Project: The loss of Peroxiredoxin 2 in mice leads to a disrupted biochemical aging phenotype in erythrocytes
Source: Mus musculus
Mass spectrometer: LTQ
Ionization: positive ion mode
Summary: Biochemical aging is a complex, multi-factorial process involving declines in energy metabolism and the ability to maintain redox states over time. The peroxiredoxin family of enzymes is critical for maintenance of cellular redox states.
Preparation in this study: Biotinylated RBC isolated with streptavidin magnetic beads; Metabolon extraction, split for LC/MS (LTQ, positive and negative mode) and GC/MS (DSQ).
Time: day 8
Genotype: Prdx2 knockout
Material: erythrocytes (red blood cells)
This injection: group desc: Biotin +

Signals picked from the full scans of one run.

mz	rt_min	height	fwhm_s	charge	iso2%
252.1	1.31	7.4e3	6	-	-
147.1	1.31	5.9e4	3	-	-
329.9	1.31	1.8e4	2	-	-
131.1	1.31	1.6e4	11	-	-
698.1	1.31	1.3e4	1	-	-
248.1	1.31	8.7e3	3	-	-
259.1	1.31	8.3e3	5	-	-
226.1	1.31	7.3e3	6	-	-
274.1	1.32	1.7e4	2	-	-
162.1	1.33	1.3e4	6	-	-
385.2	1.33	1.2e4	3	-	-
410.2	1.33	1.2e4	2	-	-
230.1	1.33	7.7e3	7	-	-
198.0	1.34	4.0e4	16	-	-
291.9	1.34	3.4e4	2	1	-
262.2	1.34	1.5e4	2	-	-
702.7	1.34	2.0e4	3	-	-
665.9	1.34	2.0e4	3	-	-
579.9	1.34	1.7e4	1	1	-
424.1	1.34	1.6e4	3	-	-
668.8	1.34	1.1e4	2	-	-
446.9	1.34	8.4e3	2	-	-
399.3	1.34	8.0e3	3	-	-
460.0	1.34	6.7e3	2	-	-
461.5	1.34	6.7e3	3	-	-
333.7	1.35	4.3e4	2	-	-
338.1	1.35	2.6e4	3	1	-
706.8	1.35	2.0e4	3	-	-
355.1	1.35	2.0e4	2	-	-
249.3	1.35	1.9e4	3	-	-
392.0	1.35	1.3e4	2	1	-
503.8	1.35	1.2e4	2	-	-
675.2	1.35	1.1e4	2	-	-
319.2	1.35	1.0e4	4	-	-
277.0	1.35	9.7e3	2	-	-
321.2	1.35	9.3e3	2	-	-
409.2	1.35	9.1e3	2	-	-
312.1	1.35	8.0e3	6	-	-
311.1	1.35	7.8e3	3	-	-
416.1	1.35	7.6e3	3	-	-
316.0	1.35	6.9e3	3	-	-
357.8	1.35	6.9e3	4	-	-
182.1	1.35	4.9e4	14	-	-
400.2	1.35	2.5e4	2	1	-
336.9	1.35	2.0e4	3	-	-
397.1	1.35	2.0e4	3	-	-
183.1	1.35	1.9e4	22	-	-
667.0	1.35	1.9e4	2	1	-
354.2	1.35	1.7e4	2	-	-
384.3	1.35	1.4e4	2	-	-
326.2	1.35	1.4e4	2	-	-
398.2	1.35	1.3e4	3	-	-
402.3	1.35	1.2e4	2	-	-
144.2	1.35	1.0e4	19	-	-
415.0	1.35	7.6e3	3	-	-
404.3	1.35	7.6e3	3	-	-
449.6	1.35	6.8e3	3	-	-
359.4	1.36	3.5e4	3	-	-
314.1	1.36	1.4e4	3	-	-
352.2	1.36	1.4e4	2	-	-
347.3	1.36	1.1e4	1	-	-
403.2	1.36	7.8e3	1	-	-
295.2	1.36	7.1e3	3	-	-
143.1	1.37	1.8e4	9	-	-
361.2	1.37	8.3e3	1	-	-
240.1	1.37	7.3e3	15	-	-
234.0	1.38	3.5e4	9	-	-
125.2	1.38	1.1e4	9	-	-
410.2	1.38	8.1e3	4	-	-
261.2	1.38	6.7e3	4	-	-
380.1	1.38	1.4e4	2	-	-
388.2	1.39	2.9e4	3	1	11
262.1	1.39	2.0e4	2	1	-
775.1	1.39	1.4e4	2	1	13
164.0	1.40	3.1e4	9	-	-
329.1	1.40	6.8e3	4	-	-
238.1	1.41	1.4e4	2	-	-
232.1	1.41	1.4e4	6	-	-
226.1	1.41	9.6e3	6	-	-
328.1	1.41	1.4e4	5	-	-
218.1	1.42	6.0e4	2	-	-
362.1	1.42	1.2e4	2	1	-
233.2	1.42	1.2e4	6	-	-
351.2	1.42	7.1e3	2	-	-
148.1	1.43	4.0e4	9	-	-
145.1	1.43	2.3e4	9	-	-
583.7	1.43	7.4e3	6	-	-
322.1	1.44	4.6e4	2	1	-
394.5	1.44	2.4e4	4	-	-
212.1	1.44	1.2e4	8	-	-
166.1	1.45	3.5e4	9	-	-
224.0	1.45	1.6e4	30	-	-
162.1	1.45	1.2e4	8	-	-
365.2	1.45	8.3e3	2	-	-
172.1	1.46	1.4e4	9	-	-
190.1	1.46	1.4e4	9	-	-
411.3	1.46	1.2e4	4	-	-
152.1	1.47	5.2e4	9	-	-
329.8	1.47	1.6e4	8	-	-
134.2	1.47	1.1e4	9	-	-
168.1	1.47	5.4e4	9	-	-
121.1	1.47	4.1e4	8	-	-
179.1	1.47	1.4e4	9	-	-
208.1	1.47	1.2e4	9	-	-
100.2	1.48	2.6e4	20	-	-
366.2	1.50	2.3e4	1	-	-
669.2	1.50	2.1e4	2	-	-
272.1	1.50	1.7e4	2	-	-
291.0	1.50	1.1e4	2	-	-
315.1	1.50	9.4e3	4	-	-
266.2	1.50	8.9e3	1	-	-
368.1	1.50	8.5e3	4	-	-
157.1	1.50	6.7e4	2	-	-
589.9	1.50	1.7e4	3	1	-
285.1	1.50	1.6e4	2	-	-
352.0	1.50	1.2e4	3	-	-
321.5	1.50	1.1e4	3	-	-
112.4	1.50	9.6e3	2	-	-
356.3	1.50	9.5e3	3	-	-
413.1	1.50	9.1e3	3	-	-
388.3	1.50	9.1e3	5	-	-
381.1	1.50	7.7e3	4	-	-
405.6	1.50	7.2e3	4	-	-
464.8	1.50	7.2e3	4	-	-
460.7	1.50	7.2e3	2	-	-
357.1	1.50	7.2e3	3	-	-
528.4	1.51	4.4e4	3	-	-
241.0	1.51	3.4e4	3	-	-
267.1	1.51	2.6e4	3	-	-
589.7	1.51	2.2e4	3	-	-
307.1	1.51	1.7e4	2	-	-
350.9	1.51	1.4e4	2	-	-
349.2	1.51	1.0e4	3	-	-
524.9	1.51	9.2e3	2	-	-
322.0	1.51	8.1e3	6	-	-
375.1	1.51	8.1e3	3	-	-
133.2	1.52	6.2e4	3	-	-
528.9	1.52	6.2e4	3	1	5
402.3	1.52	1.8e4	1	-	-
447.1	1.52	1.6e4	2	1	-
385.3	1.52	1.5e4	3	-	-
303.0	1.52	1.3e4	3	-	-
412.4	1.52	1.3e4	4	-	-
319.2	1.52	7.8e3	3	-	-
262.1	1.52	1.7e4	2	-	-
411.2	1.52	1.4e4	1	-	-
264.0	1.52	6.7e3	7	-	-
336.1	1.53	1.0e4	4	-	-
380.1	1.54	3.2e4	3	-	-
126.2	1.55	6.9e4	2	-	-
411.5	1.55	1.5e4	7	1	-
141.2	1.55	1.3e4	21	-	-
259.9	1.55	8.9e3	26	-	-
669.1	1.56	1.5e4	3	1	17
487.8	1.56	1.5e4	1	1	-
394.4	1.57	2.6e4	3	-	-
189.0	1.57	1.4e4	20	-	-
122.2	1.57	8.8e3	28	-	-
410.5	1.57	7.9e3	3	-	-
256.1	1.59	1.0e4	31	-	-
156.2	1.60	8.1e3	20	-	-
226.1	1.61	1.1e4	7	-	-
239.1	1.62	1.1e4	20	-	-
221.1	1.63	9.4e3	7	-	-
394.4	1.63	2.6e4	8	-	-
645.2	1.63	1.5e4	1	1	-
336.9	1.64	3.4e4	2	1	-
323.3	1.64	2.1e4	3	-	-
612.0	1.64	8.2e3	3	-	-
187.1	1.65	4.3e4	4	-	-
302.2	1.65	9.5e3	2	-	-
336.2	1.65	6.9e3	5	-	-
352.1	1.66	1.3e4	2	-	-
350.1	1.66	7.4e3	3	-	-
101.2	1.67	1.6e4	20	-	-
583.8	1.67	6.9e3	8	-	-
144.1	1.68	1.4e4	20	-	-
121.1	1.68	4.6e4	20	-	-
220.0	1.68	9.5e3	40	-	-
134.2	1.70	3.3e4	3	-	-
191.1	1.70	3.1e4	2	-	-
117.1	1.70	2.0e4	7	-	-
461.1	1.71	8.5e3	2	-	-
240.1	1.72	2.0e4	2	-	-
228.1	1.72	1.1e4	16	-	-
422.1	1.73	1.3e4	2	1	-
491.1	1.74	2.0e4	2	1	9
278.3	1.75	1.4e4	13	-	-
375.9	1.76	7.5e3	5	-	-
329.1	1.77	6.7e3	4	-	-
191.1	1.79	4.0e4	2	-	-
192.0	1.79	1.4e4	30	-	-
375.6	1.79	9.9e3	4	-	-
409.9	1.79	7.7e3	6	-	-
411.6	1.80	1.2e4	10	-	-
419.2	1.80	1.1e4	3	-	-
214.1	1.83	1.1e4	20	-	-
287.0	1.83	8.3e3	10	-	-
302.3	1.84	3.8e4	3	1	-
233.2	1.84	1.7e4	8	-	-
568.0	1.85	5.5e4	2	1	7
280.1	1.85	2.3e4	2	-	-
314.1	1.85	1.4e4	2	-	-
319.0	1.85	1.0e4	2	-	-
341.2	1.85	8.8e3	3	-	-
331.0	1.85	8.6e3	32	-	-
337.2	1.85	8.5e3	2	-	-
273.1	1.85	7.9e3	3	-	-
282.0	1.85	7.2e3	2	-	-
234.0	1.85	4.9e4	63	-	-
531.1	1.85	4.2e4	2	-	-
148.2	1.85	3.2e4	41	-	-
336.3	1.85	1.3e4	2	-	-
354.2	1.85	1.0e4	5	-	-
619.9	1.85	1.0e4	3	-	-
369.2	1.85	9.8e3	4	-	-
485.5	1.85	9.3e3	2	-	-
352.4	1.85	9.0e3	3	-	-
318.0	1.85	8.2e3	2	-	-
563.7	1.85	7.4e3	3	-	-
305.0	1.86	1.3e4	3	-	-
308.1	1.86	1.3e4	2	-	-
452.1	1.86	1.1e4	3	-	-
304.1	1.86	9.9e3	5	-	-
444.9	1.86	7.0e3	3	-	-
329.9	1.87	2.5e4	4	-	-
266.1	1.87	8.4e3	5	-	-
432.2	1.87	1.2e4	3	-	-
475.1	1.88	1.3e4	2	-	-
101.2	1.90	1.4e4	21	-	-
380.1	1.90	1.2e4	2	1	-
475.1	1.92	1.1e4	2	1	-
491.1	1.93	6.7e3	2	-	-
411.6	1.94	1.6e4	16	1	-
138.2	1.95	1.3e4	45	-	-
122.2	1.95	1.1e4	21	-	-
436.1	1.95	5.7e4	2	1	11
412.4	1.95	7.7e3	9	-	-
422.0	1.96	6.8e3	2	-	-
245.0	1.97	1.3e4	3	-	-
240.1	1.97	1.3e4	3	-	-
231.1	1.98	6.0e4	2	-	-
531.1	1.98	4.6e4	2	1	9
217.1	1.98	4.5e4	18	-	-
385.1	1.99	7.9e3	5	1	-
394.4	2.00	3.7e4	9	-	-
410.6	2.00	1.0e4	6	-	-
121.1	2.01	4.5e4	20	-	-
422.0	2.01	8.5e3	2	1	-
316.2	2.02	2.3e4	2	1	-
242.1	2.04	2.3e4	2	-	-
304.1	2.05	7.4e3	20	-	-
445.1	2.06	3.4e4	2	1	11
194.1	2.06	2.7e4	16	-	-
208.1	2.06	1.2e4	21	-	-
293.4	2.06	8.5e3	3	-	-
205.1	2.07	4.6e4	2	-	-
259.9	2.07	1.0e4	20	-	-
207.1	2.09	1.2e4	21	-	-
257.2	2.09	9.3e3	11	-	-
255.1	2.10	2.0e4	2	-	-
229.1	2.11	2.0e4	2	-	-
392.1	2.11	1.0e4	2	-	-
394.4	2.12	4.0e4	5	-	-
279.9	2.12	2.6e4	4	-	-
385.2	2.12	9.4e3	3	-	-
402.3	2.13	7.2e3	3	-	-
284.2	2.14	9.6e3	3	-	-
409.1	2.15	8.4e3	6	-	-
329.0	2.15	7.0e3	11	-	-
383.4	2.15	8.7e3	20	-	-
412.3	2.17	1.0e4	4	-	-
410.0	2.17	8.7e3	12	-	-
425.9	2.17	6.9e3	3	-	-
146.1	2.17	2.8e4	3	-	-
129.1	2.18	6.9e4	3	-	-
128.2	2.18	1.1e4	46	-	-
300.2	2.19	2.6e4	2	1	-
599.4	2.19	1.5e4	1	-	-
251.1	2.19	1.3e4	21	-	-
318.1	2.21	1.2e4	2	-	-
341.1	2.21	1.2e4	4	1	-
427.1	2.21	1.0e4	3	-	-
605.0	2.21	9.4e3	2	-	-
294.1	2.21	7.9e3	3	-	-
312.1	2.21	7.6e3	3	-	-
602.6	2.21	7.5e3	4	-	-
408.1	2.21	6.8e3	4	-	-
603.7	2.22	2.6e4	2	-	-
517.9	2.22	2.0e4	1	-	-
343.7	2.22	1.5e4	3	-	-
309.0	2.22	1.1e4	2	-	-
340.7	2.22	8.8e3	2	-	-
439.9	2.22	8.3e3	3	-	-
357.7	2.22	8.2e3	3	-	-
320.2	2.22	6.8e3	2	-	-
232.1	2.22	3.8e4	3	-	-
340.1	2.23	7.4e3	4	-	-
298.1	2.24	6.4e4	3	1	13
205.0	2.24	3.6e4	23	-	-
117.1	2.24	1.2e4	3	-	-
134.1	2.24	1.1e4	3	-	-
256.1	2.26	6.3e4	3	1	-
316.2	2.26	5.2e4	1	1	-
445.1	2.26	3.1e4	3	1	15
411.4	2.26	2.1e4	8	-	-
261.2	2.26	1.2e4	4	-	-
275.1	2.27	2.5e4	2	1	-
253.1	2.27	1.0e4	3	-	-
523.8	2.27	7.6e3	5	1	-
263.1	2.27	7.1e3	10	-	-
284.1	2.27	2.1e4	2	-	-
289.1	2.27	1.0e4	2	-	-
162.1	2.28	1.9e4	24	-	-
264.0	2.28	8.5e3	5	-	-
164.0	2.29	3.4e4	46	-	-
241.1	2.29	1.5e4	6	-	-
244.1	2.29	2.5e4	2	-	-
245.1	2.29	2.0e4	5	-	-
300.2	2.32	3.0e4	2	-	-
239.2	2.32	1.7e4	24	-	-
599.3	2.32	1.0e4	1	1	-
411.0	2.33	2.1e4	12	-	-
246.1	2.33	1.8e4	3	-	-
283.1	2.33	1.2e4	12	-	-
121.1	2.34	4.0e4	21	-	-
165.0	2.34	2.5e4	23	-	-
158.2	2.35	1.5e4	45	-	-
101.2	2.38	1.1e4	23	-	-
156.2	2.38	8.4e3	14	-	-
328.1	2.39	1.2e4	2	-	-
445.1	2.40	6.0e4	2	1	7
304.1	2.40	9.8e3	5	-	-
533.1	2.40	9.3e3	2	-	-
411.8	2.41	1.7e4	3	-	-
214.1	2.41	1.5e4	14	-	-
811.0	2.41	6.9e3	4	1	-
177.0	2.42	1.9e4	24	-	-
137.2	2.42	1.5e4	31	-	-
120.2	2.43	7.3e3	19	-	-
263.1	2.44	7.0e3	13	-	-
445.1	2.45	5.3e4	2	1	13
394.4	2.45	4.6e4	4	-	-
469.0	2.45	8.1e3	4	-	-
468.0	2.45	3.2e4	2	1	17
416.2	2.47	2.1e4	3	-	-
350.2	2.48	6.8e3	3	-	-
250.0	2.48	6.7e3	3	-	-
300.1	2.48	5.7e4	2	1	-
233.3	2.48	1.7e4	10	-	-
261.1	2.48	1.5e4	3	-	-
242.1	2.48	1.2e4	7	-	-
259.1	2.48	1.0e4	6	-	-
264.1	2.48	9.8e3	7	-	-
429.1	2.48	6.8e3	3	-	-
188.0	2.49	4.3e4	2	-	-
184.1	2.49	2.1e4	44	-	-
183.1	2.49	1.8e4	23	-	-
299.1	2.49	1.1e4	3	-	-
401.4	2.49	8.3e3	10	-	-
305.2	2.49	7.6e3	4	-	-
303.4	2.49	6.7e3	3	-	-
319.1	2.50	1.9e4	2	1	-
420.1	2.50	7.2e3	3	-	-
328.0	2.51	2.5e4	2	-	-
160.1	2.51	1.5e4	24	-	-
333.2	2.51	7.6e3	2	-	-
317.1	2.51	6.7e3	3	-	-
178.1	2.51	1.9e4	24	-	-
441.9	2.51	1.0e4	6	1	-
237.1	2.51	7.6e3	24	-	-
194.1	2.52	2.8e4	19	-	-
238.1	2.52	8.6e3	5	-	-
312.2	2.52	6.9e3	5	-	-
262.1	2.53	9.0e3	9	-	-
167.0	2.54	4.0e4	53	-	-
474.0	2.54	2.3e4	2	1	20
127.2	2.54	1.8e4	23	-	-
323.4	2.54	1.6e4	22	-	-
410.1	2.54	9.7e3	13	-	-
235.1	2.55	1.1e4	26	-	-
394.4	2.57	5.9e4	13	-	-
227.2	2.57	4.3e4	2	-	-
284.1	2.57	2.8e4	2	-	-
179.1	2.57	2.3e4	23	-	-
219.1	2.57	2.3e4	2	-	-
228.1	2.57	2.3e4	4	-	-
161.1	2.57	1.6e4	24	-	-
258.1	2.57	1.5e4	3	-	-
275.0	2.57	9.6e3	2	-	-
289.1	2.57	8.4e3	5	-	-
252.1	2.57	7.2e3	10	-	-
220.1	2.58	1.6e4	18	-	-
288.1	2.58	9.1e3	15	-	-
412.9	2.58	7.2e3	14	-	-
193.1	2.59	1.5e4	20	-	-
359.0	2.59	5.8e4	1	-	-
192.1	2.59	4.8e4	2	-	-
261.2	2.59	4.1e4	2	-	-
360.0	2.59	2.8e4	2	1	14
